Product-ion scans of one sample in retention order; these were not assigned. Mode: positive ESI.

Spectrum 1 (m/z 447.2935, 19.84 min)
109.059 7
111.060 25
124.062 11
136.059 12
138.080 6
164.090 3
165.088 100
165.163 2
166.086 3
176.080 2
179.090 3
181.117 15
182.120 5
195.087 6
211.140 4
212.122 3
216.810 4
237.146 3
242.133 2
277.133 2
295.942 4
355.243 2

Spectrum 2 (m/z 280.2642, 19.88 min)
111.063 16
121.098 76
123.083 100
134.100 17
137.062 28
137.911 12
150.925 15
160.860 14
163.125 12
165.083 55
176.962 44
193.104 38
226.887 13
254.188 18
260.107 16

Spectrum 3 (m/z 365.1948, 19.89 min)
107.084 100
110.030 75
110.068 12
119.075 51
119.110 11
121.058 47
133.098 46
155.990 22
160.822 20
194.874 7
196.114 20
196.154 12
212.935 7
216.776 9
223.776 19
240.081 8
247.041 60
294.217 84
298.135 8
305.171 95
307.184 54
307.383 11

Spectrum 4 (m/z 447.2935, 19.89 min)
119.100 9
126.021 18
138.065 23
161.018 15
162.046 7
165.087 100
166.086 24
167.096 13
179.104 16
180.114 7
181.122 10
188.113 25
188.146 9
207.099 41
211.122 8
221.104 37
272.996 11
274.108 7
309.110 33
311.825 9
314.056 7
420.283 33

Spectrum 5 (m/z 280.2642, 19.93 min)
105.072 67
109.923 13
121.060 100
130.000 13
158.067 12
165.086 63
165.205 13
182.116 15
214.957 15
220.779 13
247.793 17
256.811 14

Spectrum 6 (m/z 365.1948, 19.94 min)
114.116 6
117.066 100
119.083 27
121.062 25
121.094 23
152.812 6
157.085 27
157.973 6
167.086 23
204.952 7
208.001 12
208.131 6
209.107 13
212.171 15
213.272 7
234.805 10
244.873 22
281.956 74
294.774 6
307.162 36
331.180 24
352.070 6

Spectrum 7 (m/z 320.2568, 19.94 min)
101.113 11
105.072 100
109.067 51
109.092 10
115.053 40
124.081 18
132.070 11
137.090 35
144.940 8
145.839 8
156.090 76
156.162 13
156.189 11
175.039 91
195.808 10
248.019 11
267.733 8
270.253 7
271.181 7
273.034 13
300.157 10

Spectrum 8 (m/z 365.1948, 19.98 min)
112.975 35
122.005 100
123.049 13
144.085 51
157.087 46
165.072 26
175.913 26
180.082 42
230.888 28
240.287 89
248.021 55
258.072 47
264.713 15
284.271 13
291.216 13
294.101 54
298.325 12
331.200 14

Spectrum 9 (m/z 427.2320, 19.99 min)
105.072 24
111.043 21
111.081 40
115.031 32
119.012 52
120.086 40
152.036 34
163.071 36
166.083 18
175.106 21
181.950 27
189.152 19
212.081 23
225.109 100
225.741 40
226.115 24
231.123 14
241.993 34
243.258 14
263.093 41
367.215 22
403.123 15

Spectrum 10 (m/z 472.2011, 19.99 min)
109.062 41
111.044 64
119.015 24
123.082 80
125.061 100
152.036 52
159.115 21
163.073 84
168.031 33
175.068 58
192.104 68
195.107 45
196.060 57
206.112 47
222.110 24
234.075 27
238.085 81
238.151 17
241.085 95
274.100 20
280.139 26
281.180 16

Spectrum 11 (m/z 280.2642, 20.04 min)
105.068 42
106.093 4
109.104 100
111.931 4
119.054 15
119.077 6
123.117 42
123.145 12
124.115 10
130.150 4
133.102 39
133.903 4
135.111 42
135.140 10
140.111 47
149.131 20
161.927 5
181.869 5
191.080 33
199.866 5
220.983 4
226.081 6

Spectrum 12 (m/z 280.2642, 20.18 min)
106.074 31
119.078 26
125.128 86
163.147 100
183.836 9
190.955 9
205.201 32
220.155 9
246.760 10
256.848 10
265.953 10

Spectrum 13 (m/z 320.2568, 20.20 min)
104.987 7
107.083 100
121.007 79
121.052 7
128.058 70
131.995 13
139.940 8
165.100 39
166.081 89
169.151 9
171.111 33
172.114 7
173.016 13
179.066 7
234.206 8
246.869 7
254.987 11
293.747 8

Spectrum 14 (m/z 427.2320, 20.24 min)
114.042 18
143.104 16
149.990 100
156.100 37
158.073 22
165.088 82
170.926 53
179.940 48
191.077 18
193.104 35
197.996 63
226.102 71
237.045 35
238.112 42
252.154 62
263.113 16
283.140 16
324.332 25
325.335 23
364.190 18
396.080 15
427.227 78

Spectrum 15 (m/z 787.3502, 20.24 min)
100.037 24
132.032 100
132.136 21
147.090 39
160.087 27
169.102 51
175.100 31
182.117 53
187.106 54
241.121 17
253.139 24
294.153 24
318.237 17
323.135 25
340.154 50
373.186 19
383.177 27
426.229 24
494.148 22
592.355 20
617.264 21
737.984 21

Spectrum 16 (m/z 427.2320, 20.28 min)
109.104 37
109.142 6
121.061 10
135.106 25
153.039 30
165.086 62
166.071 21
208.097 23
214.231 11
225.114 100
225.254 5
225.759 11
242.142 6
257.983 6
290.823 6
308.181 6
336.195 20
338.301 5
367.216 19
368.222 14
375.372 5
409.216 6

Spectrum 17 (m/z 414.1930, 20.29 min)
103.054 57
107.091 28
117.076 35
133.104 42
135.046 26
138.053 56
143.087 33
149.096 100
155.086 35
157.094 50
159.125 25
161.092 29
163.067 37
177.091 73
178.074 24
181.097 35
195.111 23
206.264 41
225.097 25
226.094 24
282.108 24
297.270 33

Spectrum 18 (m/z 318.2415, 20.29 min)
120.939 10
132.939 61
137.107 29
153.140 18
154.082 12
166.023 27
171.941 12
171.979 12
213.036 10
223.819 19
227.877 12
229.227 12
230.108 39
240.076 10
248.927 10
285.755 100
296.922 11
315.871 10

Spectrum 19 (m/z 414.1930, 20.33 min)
105.068 22
107.087 100
109.063 54
111.042 24
119.087 25
120.093 27
123.043 46
129.069 35
131.082 35
138.046 59
140.030 59
142.059 37
144.050 23
150.056 27
171.114 27
175.069 25
181.094 24
182.068 27
193.098 36
204.064 28
245.098 27
279.140 31

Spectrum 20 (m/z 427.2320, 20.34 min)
134.055 13
136.070 14
138.079 16
142.058 13
149.015 56
152.030 11
159.115 37
163.070 15
165.092 100
166.911 14
173.095 21
184.112 20
207.096 59
223.122 11
225.106 38
226.124 14
277.197 10
283.175 11
296.100 39
311.150 29
368.215 16
396.088 28

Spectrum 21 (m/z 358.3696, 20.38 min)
102.095 5
106.085 11
107.088 4
112.095 2
124.929 1
127.074 3
129.075 1
147.117 5
164.093 3
208.095 3
254.730 1
266.283 2
292.108 2
298.328 1
314.348 6
314.382 1
316.354 1
322.207 2
340.361 9
341.287 1
355.341 1
358.369 100

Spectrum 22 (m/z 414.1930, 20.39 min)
105.067 51
107.085 100
109.060 42
111.010 34
112.036 78
116.076 46
129.069 40
133.100 45
135.078 36
141.068 42
165.085 60
168.089 56
169.095 37
177.093 54
185.055 32
191.079 39
193.083 72
197.130 45
205.088 46
217.104 91
236.083 30
265.124 32

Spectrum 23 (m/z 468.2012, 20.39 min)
107.086 20
111.098 7
131.081 90
137.011 18
150.071 49
150.129 8
177.068 12
195.087 80
224.122 39
227.909 11
277.063 53
278.110 7
288.118 41
288.167 11
299.149 8
311.134 34
313.095 24
319.114 8
379.147 100
436.165 27
437.180 13
448.817 8

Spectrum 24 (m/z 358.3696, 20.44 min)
102.087 2
106.089 7
107.095 8
120.019 1
165.954 1
167.001 1
178.012 1
191.086 7
234.170 1
277.304 1
280.960 2
286.761 2
314.329 2
325.264 1
336.986 1
340.362 15
341.859 1
345.232 11
356.377 5
358.369 100

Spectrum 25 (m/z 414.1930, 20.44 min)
105.067 10
106.032 8
121.076 24
123.050 11
124.989 9
126.014 20
129.069 17
133.062 12
136.989 10
137.075 12
151.075 14
152.086 14
155.089 25
157.080 9
165.086 28
167.099 16
173.132 23
181.123 27
184.082 11
193.080 100
194.084 10
268.117 8

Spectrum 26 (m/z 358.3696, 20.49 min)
105.992 3
123.065 11
136.076 21
148.116 4
156.889 3
163.949 3
166.087 5
167.182 3
171.074 16
174.877 3
196.881 3
208.012 23
208.065 3
258.930 6
308.809 3
318.250 9
318.312 4
341.790 8
347.396 3
350.290 3
356.209 6
358.372 100

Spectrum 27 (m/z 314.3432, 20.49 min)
100.966 32
110.099 15
128.053 23
154.919 5
219.016 5
236.830 6
239.229 5
247.062 42
288.021 6
296.322 100
297.340 25
298.319 6
308.801 6

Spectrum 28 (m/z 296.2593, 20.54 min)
107.082 100
109.098 40
119.081 47
119.136 6
127.114 33
135.119 11
165.978 10
169.041 25
169.125 44
169.969 11
173.128 49
173.164 9
191.903 5
204.113 9
214.805 6
245.117 6

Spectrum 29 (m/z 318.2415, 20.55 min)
109.070 15
115.072 7
124.115 100
129.849 7
144.098 35
146.933 6
159.098 41
159.141 8
175.916 6
180.232 7
201.259 6
216.102 87
220.147 6
221.962 7
245.279 7
247.843 6
258.762 6
265.193 6
297.808 8

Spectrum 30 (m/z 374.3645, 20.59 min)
100.863 3
101.001 20
118.087 66
121.099 8
122.080 52
131.093 10
283.756 4
285.008 4
285.252 4
304.993 5
313.335 3
325.237 9
326.345 100
326.884 4
327.347 32
327.792 8
328.773 6
335.026 3
335.078 16
356.356 16
358.235 3
370.296 12

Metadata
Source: Salinispora
Acquired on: 6520 Quadrupole Time-of-Flight LC/MS
Study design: Salinispora strains were analysed by LC-MS and molecular networking combined with pattern-based genome mining to link biosynthetic gene clusters to their products.
Title: Molecular networking and pattern-based genome mining improves discovery of biosynthetic gene clusters and their products from Salinispora
Tags: Salinispora, Marine Bacteria
